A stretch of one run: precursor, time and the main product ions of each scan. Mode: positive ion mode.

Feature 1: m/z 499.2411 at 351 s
159.097  2, 185.111  3, 201.106  2, 203.127  3, 217.140  3, 227.122  3, 229.106  3, 231.121  10, 253.105  27, 254.110  3, 255.119  3, 270.108  6, 271.116  100, 272.121  12, 289.130  2, 408.412  2, 457.267  5, 497.276  3, 499.241  3

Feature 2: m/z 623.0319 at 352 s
274.917  4, 289.929  5, 290.917  6, 291.925  4, 311.937  4, 331.942  10, 333.942  5, 351.952  9, 393.962  19, 395.959  4, 413.970  11, 415.964  14, 455.983  13, 457.980  6, 475.991  19, 477.984  38, 478.985  5, 540.005  85, 541.007  11, 558.015  30, 623.032  100

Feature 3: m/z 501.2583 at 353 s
152.049  40, 171.096  8, 173.114  9, 185.110  7, 201.106  10, 216.132  7, 227.123  9, 228.065  7, 228.122  9, 236.131  7, 253.106  22, 254.112  12, 270.108  30, 271.117  100, 272.123  12, 273.138  7, 286.165  12, 459.246  19, 460.246  9, 485.264  11, 499.334  9, 501.263  19

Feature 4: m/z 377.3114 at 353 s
83.057  4, 93.041  4, 95.058  4, 107.059  4, 142.052  10, 143.062  4, 144.070  3, 149.110  11, 155.065  4, 157.079  100, 158.083  16, 159.095  67, 160.097  7, 171.096  9, 173.110  3, 197.115  6, 211.131  3, 237.146  3, 251.165  5, 252.172  5, 253.179  7, 377.312  62

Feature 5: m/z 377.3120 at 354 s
69.036  5, 93.039  5, 107.059  5, 142.055  4, 143.061  7, 149.109  14, 157.079  100, 158.084  12, 159.094  46, 160.096  12, 171.094  13, 173.112  15, 183.096  9, 197.115  8, 211.134  5, 249.148  8, 251.172  6, 252.170  5, 253.187  5, 332.188  6, 375.295  7, 377.309  50

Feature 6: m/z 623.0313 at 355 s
289.932  4, 331.942  8, 333.938  4, 351.951  7, 353.945  4, 373.958  4, 393.963  18, 395.961  4, 413.970  12, 415.967  13, 455.980  17, 457.980  5, 475.990  15, 477.985  33, 540.003  85, 541.008  9, 558.015  26, 623.032  100

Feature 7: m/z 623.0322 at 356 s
289.930  7, 311.938  4, 331.946  10, 351.952  6, 373.955  4, 393.965  21, 413.972  11, 415.967  12, 455.983  14, 457.979  6, 475.989  20, 477.985  31, 478.984  4, 540.004  88, 541.006  12, 558.014  28, 623.032  100

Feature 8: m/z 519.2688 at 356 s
177.067  6, 184.053  7, 229.102  6, 271.113  6, 305.123  36, 306.127  7, 352.178  17, 353.185  8, 385.234  20, 386.228  9, 400.292  7, 427.281  11, 449.301  7, 474.259  34, 475.262  21, 476.252  12, 489.314  7, 499.300  6, 516.308  38, 517.252  8, 517.309  22, 519.267  100

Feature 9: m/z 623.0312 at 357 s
287.932  4, 289.932  7, 290.914  4, 311.935  4, 331.945  9, 351.950  8, 353.948  5, 393.964  21, 413.970  13, 415.965  11, 455.981  18, 475.991  17, 477.985  28, 540.004  81, 541.008  11, 558.014  29, 623.032  100

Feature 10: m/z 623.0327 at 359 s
289.931  4, 331.943  11, 351.952  5, 393.963  15, 413.970  9, 415.965  10, 455.982  15, 457.975  5, 475.990  15, 477.985  29, 540.004  75, 541.009  7, 558.016  20, 559.015  4, 623.032  100

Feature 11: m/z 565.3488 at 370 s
109.075  6, 203.126  4, 226.140  4, 227.122  6, 269.096  4, 270.108  15, 271.117  100, 272.120  18, 282.263  5, 287.115  4, 289.124  6, 317.199  46, 318.199  15, 319.211  6, 335.207  5, 335.246  6, 348.187  4, 349.193  9, 477.198  4, 563.333  7, 563.382  8, 565.347  92

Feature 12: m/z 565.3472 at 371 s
123.018  4, 134.979  4, 187.130  5, 227.126  7, 270.109  12, 271.117  100, 272.117  19, 282.263  5, 285.101  4, 287.114  3, 315.182  3, 317.197  33, 318.203  8, 319.205  3, 330.195  4, 335.212  6, 348.183  4, 381.229  3, 394.193  4, 563.339  6, 563.388  4, 565.349  88

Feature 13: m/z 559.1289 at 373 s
185.112  2, 187.125  2, 195.084  2, 203.125  2, 215.128  2, 217.139  2, 225.044  3, 226.052  3, 227.025  2, 227.121  3, 231.124  2, 255.119  3, 301.198  3, 331.223  2, 358.070  3, 419.240  2, 556.339  3, 557.342  2, 559.130  100

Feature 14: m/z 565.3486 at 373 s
131.061  6, 155.087  6, 227.126  21, 269.110  9, 270.111  11, 271.117  100, 272.114  9, 280.165  5, 282.260  6, 287.115  7, 317.199  26, 318.203  6, 319.211  8, 342.195  9, 356.205  7, 562.127  31, 562.402  7, 563.127  21, 563.331  26, 563.385  7, 563.427  7, 565.350  92

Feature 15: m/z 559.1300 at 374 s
105.044  4, 172.096  4, 185.115  4, 194.101  7, 203.125  5, 217.109  4, 223.047  4, 225.043  5, 225.114  4, 227.121  5, 231.124  7, 243.119  8, 301.050  6, 301.202  19, 339.169  4, 356.176  8, 357.061  3, 517.294  6, 544.332  4, 556.330  5, 557.411  4, 559.129  100

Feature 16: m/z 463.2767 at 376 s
95.056  1, 105.042  1, 119.060  1, 123.017  1, 131.022  1, 145.080  1, 175.130  1, 184.958  1, 185.115  3, 201.104  1, 203.124  2, 213.111  2, 231.121  3, 232.128  1, 355.216  37, 356.219  9, 357.219  1, 374.231  1, 461.232  1, 461.356  1, 463.278  100

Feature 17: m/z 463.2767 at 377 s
123.053  3, 162.028  4, 184.958  3, 187.129  4, 203.127  6, 213.108  4, 215.121  3, 231.118  4, 271.121  3, 355.214  29, 356.221  7, 463.277  100

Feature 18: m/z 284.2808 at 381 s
74.028  10, 88.045  11, 102.063  13, 109.074  7, 152.031  5, 240.250  16, 284.281  100

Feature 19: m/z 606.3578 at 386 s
97.073  4, 171.093  6, 185.111  8, 199.130  22, 201.108  5, 203.122  5, 217.145  5, 227.126  98, 228.130  20, 229.131  4, 245.138  100, 246.144  23, 314.210  4, 346.169  4, 346.193  3, 360.185  4, 361.195  5, 374.205  6, 375.204  5, 545.275  5, 592.332  5, 604.468  4

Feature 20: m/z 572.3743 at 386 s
143.063  3, 157.079  5, 185.113  2, 199.128  8, 200.134  3, 217.141  4, 227.126  100, 228.130  21, 245.137  23, 246.140  7, 326.201  3, 327.205  2, 340.216  10, 341.219  2, 554.359  6, 555.357  3

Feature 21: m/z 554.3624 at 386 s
93.002  3, 109.079  3, 143.062  4, 147.094  3, 157.079  6, 176.046  5, 189.142  7, 194.071  4, 195.080  6, 199.128  11, 217.140  46, 218.150  9, 227.126  81, 228.132  14, 323.137  3, 335.210  48, 336.215  12, 340.218  9, 341.220  5, 551.368  100, 551.625  6, 552.371  62

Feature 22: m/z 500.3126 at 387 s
323.177  6, 336.185  76, 337.190  16, 350.200  9, 385.233  51, 386.236  11, 398.273  6, 399.283  7, 409.270  5, 412.260  9, 427.278  19, 428.283  12, 429.225  7, 454.302  7, 458.263  100, 459.268  35, 470.301  5, 472.314  16, 473.317  6, 482.304  21, 483.306  6, 500.311  83

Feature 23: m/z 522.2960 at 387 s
184.052  3, 184.868  1, 227.099  1, 337.259  2, 375.298  2, 451.298  1, 478.056  1, 478.303  25, 478.372  2, 479.304  11, 480.310  2, 497.310  2, 519.258  2, 519.312  3, 519.348  2, 520.323  4, 522.296  100

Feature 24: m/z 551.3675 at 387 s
184.960  5, 195.086  4, 217.142  32, 218.149  5, 227.123  12, 301.210  4, 313.165  9, 317.198  6, 335.210  39, 336.210  13, 549.276  8, 549.344  6, 551.368  100

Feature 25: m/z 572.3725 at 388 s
227.126  100, 228.129  16, 231.081  5, 243.118  5, 245.138  14, 312.178  4, 321.232  6, 328.220  6, 339.132  4, 340.216  15, 359.197  6, 554.362  5, 569.568  6, 570.610  5

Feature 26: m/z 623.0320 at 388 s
287.937  5, 289.927  4, 329.946  6, 331.942  10, 333.939  4, 351.950  6, 353.947  4, 393.963  19, 411.973  4, 413.970  16, 415.964  14, 455.984  18, 457.978  7, 475.990  26, 477.985  39, 478.987  4, 540.003  97, 541.009  9, 558.013  31, 559.017  5, 623.032  100

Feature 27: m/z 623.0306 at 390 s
289.929  6, 290.912  4, 291.927  5, 331.943  10, 333.938  5, 351.947  4, 373.959  4, 393.963  20, 413.970  13, 415.964  10, 455.983  16, 457.978  5, 475.989  16, 477.984  34, 540.003  89, 541.008  11, 558.014  30, 559.019  4, 623.032  100

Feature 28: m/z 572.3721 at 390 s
135.090  2, 143.062  6, 157.078  5, 171.096  3, 185.110  2, 199.131  15, 200.132  5, 203.123  6, 217.140  2, 227.127  100, 228.129  18, 229.134  3, 231.121  2, 245.138  68, 246.142  13, 293.101  7, 326.202  4, 327.209  5, 328.214  2, 340.218  8, 554.355  3, 572.372  4

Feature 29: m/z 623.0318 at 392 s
125.968  4, 269.923  4, 331.945  7, 351.949  6, 393.964  15, 395.962  4, 413.973  7, 415.967  8, 455.983  12, 457.979  5, 475.991  17, 477.983  23, 540.003  80, 541.006  9, 558.015  23, 623.031  100

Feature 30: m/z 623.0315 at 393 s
289.930  6, 291.926  4, 331.942  9, 333.938  4, 351.949  4, 373.956  4, 393.965  16, 413.970  11, 415.965  8, 455.983  12, 457.981  4, 475.988  15, 477.985  23, 540.004  76, 541.010  7, 558.014  25, 623.032  100

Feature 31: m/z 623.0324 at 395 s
331.943  8, 351.952  6, 373.955  5, 393.964  14, 413.969  11, 415.965  11, 455.982  11, 457.979  4, 475.990  13, 477.986  32, 540.003  79, 541.009  10, 558.014  24, 623.032  100

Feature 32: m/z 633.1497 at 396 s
184.869  1, 217.109  1, 225.021  1, 226.040  1, 268.979  1, 305.123  1, 355.063  1, 356.060  1, 357.059  2, 373.094  1, 511.544  1, 631.356  1, 631.465  1, 633.151  100

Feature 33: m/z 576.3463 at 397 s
227.126  13, 245.139  7, 272.112  7, 343.202  8, 370.212  9, 385.235  58, 386.234  13, 409.275  6, 412.221  56, 413.221  18, 427.281  20, 488.291  7, 505.257  6, 530.335  11, 534.299  91, 535.307  36, 536.302  13, 548.347  16, 549.357  12, 558.332  10, 573.392  9, 576.346  100

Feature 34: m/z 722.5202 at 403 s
120.940  1, 147.094  1, 149.107  1, 185.022  1, 263.222  1, 306.226  1, 337.259  1, 390.099  1, 439.217  1, 457.221  1, 482.309  1, 560.463  1, 599.506  4, 600.512  1, 601.521  1, 621.486  6, 622.487  3, 623.488  1, 685.431  1, 719.462  1, 720.471  2, 722.520  100

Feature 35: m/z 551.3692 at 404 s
227.122  3, 271.116  100, 272.120  20, 549.352  17

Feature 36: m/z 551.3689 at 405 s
227.122  3, 270.109  3, 271.116  100, 272.120  18, 273.121  2, 303.223  2, 313.168  2, 549.355  10

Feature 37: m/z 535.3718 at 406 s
119.059  7, 173.114  5, 175.094  6, 184.968  4, 199.127  9, 217.142  51, 218.144  5, 255.126  4, 262.235  5, 264.261  5, 281.280  5, 282.267  28, 283.264  7, 299.294  14, 319.214  16, 320.220  4, 361.180  4, 495.293  11, 532.353  15, 532.860  8, 533.359  12, 535.373  100

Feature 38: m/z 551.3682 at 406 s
123.015  4, 227.125  4, 235.121  4, 271.118  100, 272.119  17, 273.124  6, 313.169  8, 319.212  5, 495.307  6, 549.359  8

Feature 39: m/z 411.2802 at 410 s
107.057  2, 116.025  2, 119.058  3, 133.076  2, 147.060  2, 147.094  2, 149.073  2, 157.078  2, 161.075  3, 162.030  2, 171.096  2, 172.095  2, 173.111  7, 175.089  2, 181.070  2, 189.145  3, 199.128  7, 217.141  37, 218.143  5, 239.122  6, 409.207  2, 411.280  100

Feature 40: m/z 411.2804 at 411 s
105.043  2, 109.074  3, 116.027  2, 119.059  3, 133.074  2, 135.056  2, 143.063  2, 145.078  3, 147.093  4, 149.073  2, 157.079  5, 159.097  3, 161.112  4, 171.095  5, 173.113  8, 175.092  4, 175.127  2, 199.131  6, 217.141  51, 218.144  12, 239.122  6, 411.280  100

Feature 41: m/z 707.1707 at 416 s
179.048  1, 221.134  1, 270.134  1, 277.204  1, 299.049  1, 319.217  1, 355.060  2, 356.073  1, 357.060  2, 358.058  1, 359.017  1, 360.020  2, 361.021  1, 373.092  1, 381.158  1, 443.131  1, 507.388  1, 607.370  1, 663.460  1, 704.419  1, 705.507  2, 707.169  100

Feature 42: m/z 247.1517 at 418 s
83.031  6, 124.061  100, 148.064  24, 165.097  7, 201.083  6, 213.109  6

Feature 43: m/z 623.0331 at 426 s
269.920  4, 331.943  10, 351.950  7, 393.962  14, 413.972  10, 415.967  8, 455.983  16, 457.981  4, 475.989  15, 477.985  30, 540.004  85, 541.008  9, 558.017  26, 623.032  100

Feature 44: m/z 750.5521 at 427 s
496.320  1, 750.552  100

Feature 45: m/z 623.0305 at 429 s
125.966  6, 289.931  4, 290.915  5, 291.929  5, 331.944  11, 351.948  7, 393.962  13, 413.974  12, 415.967  9, 455.982  16, 457.981  5, 475.988  17, 477.985  28, 540.003  88, 541.005  12, 558.015  27, 623.031  100

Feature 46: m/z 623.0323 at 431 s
269.921  5, 289.930  6, 290.914  4, 329.947  5, 331.943  13, 351.950  7, 352.937  4, 353.944  5, 393.964  24, 413.975  14, 415.964  11, 455.984  15, 457.977  6, 475.987  14, 477.985  39, 478.983  4, 495.995  4, 540.005  78, 541.009  11, 558.018  26, 559.016  5, 623.032  100

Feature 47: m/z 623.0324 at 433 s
311.937  5, 331.945  7, 333.936  4, 351.950  8, 393.966  13, 395.959  6, 413.970  8, 415.964  10, 455.981  16, 457.981  6, 475.993  16, 477.985  28, 540.004  87, 541.010  10, 558.016  30, 559.023  5, 623.032  100

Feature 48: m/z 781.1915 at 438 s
133.994  1, 184.054  2, 191.886  1, 218.057  1, 223.046  1, 267.083  1, 268.808  1, 277.202  1, 299.051  1, 300.051  2, 355.060  2, 356.058  1, 357.059  2, 358.061  2, 359.016  1, 372.091  1, 373.087  1, 431.076  1, 437.193  1, 777.569  1, 779.625  1, 781.191  100

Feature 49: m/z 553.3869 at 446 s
162.025  5, 209.095  4, 262.242  4, 263.184  13, 313.170  100, 314.177  23, 315.170  6, 550.629  47, 551.354  62, 551.633  13, 553.389  57

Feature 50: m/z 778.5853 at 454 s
171.082  1, 184.053  6, 184.867  1, 188.992  1, 207.979  1, 437.188  1, 775.572  1, 776.660  1, 778.583  100

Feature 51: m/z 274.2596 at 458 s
102.065  12, 106.059  12, 133.078  6, 136.061  6, 191.066  7, 216.079  6, 254.229  7, 256.246  17, 257.256  6, 274.261  100

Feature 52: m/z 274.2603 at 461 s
102.063  6, 105.040  7, 148.066  6, 178.059  6, 212.219  5, 254.229  7, 256.245  19, 274.259  100

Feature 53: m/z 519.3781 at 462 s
132.964  3, 134.981  5, 161.075  2, 176.013  5, 184.870  4, 184.962  4, 199.125  3, 204.041  3, 217.141  33, 218.074  2, 218.144  9, 239.124  3, 303.214  5, 516.366  3, 517.281  2, 517.363  24, 519.376  100

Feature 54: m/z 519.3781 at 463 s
119.058  2, 133.076  1, 159.095  2, 161.114  1, 162.026  1, 171.099  2, 173.113  4, 176.014  1, 184.957  3, 195.079  1, 197.061  2, 199.132  2, 209.062  1, 217.141  29, 218.143  3, 239.124  4, 241.026  1, 242.927  1, 303.222  2, 329.153  1, 517.371  11, 519.377  100

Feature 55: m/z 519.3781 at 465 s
105.039  1, 133.074  1, 157.080  1, 161.075  1, 161.111  1, 162.112  1, 171.097  1, 173.112  2, 176.017  1, 176.051  1, 184.106  1, 184.960  3, 191.011  1, 199.133  3, 217.141  36, 218.145  6, 239.124  3, 303.219  3, 304.221  1, 516.362  1, 517.368  5, 519.377  100

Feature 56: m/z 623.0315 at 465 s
125.968  5, 269.925  6, 287.934  4, 289.927  8, 291.930  4, 331.942  5, 351.948  5, 353.945  8, 393.963  15, 413.969  15, 415.967  17, 455.987  11, 457.976  8, 475.988  24, 477.984  36, 478.970  6, 540.004  87, 541.011  11, 558.018  29, 620.442  5, 621.406  6, 623.031  100

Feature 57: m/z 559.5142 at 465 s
80.917  3, 159.095  3, 176.046  6, 184.958  4, 242.826  3, 289.122  3, 305.249  3, 557.323  4, 557.438  8, 557.480  5, 559.514  100

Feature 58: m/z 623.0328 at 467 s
247.914  6, 289.933  6, 311.936  5, 331.946  9, 332.930  5, 351.957  7, 353.947  6, 371.957  6, 391.968  5, 393.965  36, 413.969  18, 415.967  12, 416.951  5, 435.975  5, 455.982  22, 475.990  24, 477.986  40, 540.003  100, 541.005  10, 558.016  35, 621.405  7, 623.033  90

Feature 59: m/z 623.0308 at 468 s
208.946  5, 267.931  6, 269.921  7, 287.934  5, 289.931  6, 329.949  5, 331.944  15, 332.930  5, 333.945  5, 351.953  6, 353.946  5, 393.958  12, 413.972  14, 415.963  8, 416.949  5, 455.980  9, 475.992  26, 477.986  35, 540.005  96, 541.013  10, 558.012  27, 623.034  100

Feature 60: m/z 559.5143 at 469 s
97.037  4, 162.028  4, 176.046  5, 184.961  13, 295.264  4, 357.188  4, 557.436  26, 557.487  12, 559.519  100

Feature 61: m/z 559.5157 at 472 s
80.921  3, 123.017  4, 162.029  4, 176.009  3, 176.044  8, 184.960  4, 242.920  3, 248.073  3, 279.146  3, 556.477  3, 557.300  3, 557.430  12, 559.515  100

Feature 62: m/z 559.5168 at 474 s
123.018  3, 162.027  3, 164.992  3, 176.045  7, 177.973  2, 184.958  9, 209.098  3, 557.434  8, 557.478  7, 559.515  100

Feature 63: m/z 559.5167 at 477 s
132.962  3, 153.068  3, 176.044  9, 184.868  3, 184.959  5, 204.046  3, 242.927  3, 557.433  7, 559.515  100

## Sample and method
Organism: Lactarius scrobiculatus
MS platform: impact HD
Material: mushroom fruiting body tissue
Extract: methanol
Setting: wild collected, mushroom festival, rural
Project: Mount Pisgah Mushrooms 2019 Samples
Accession: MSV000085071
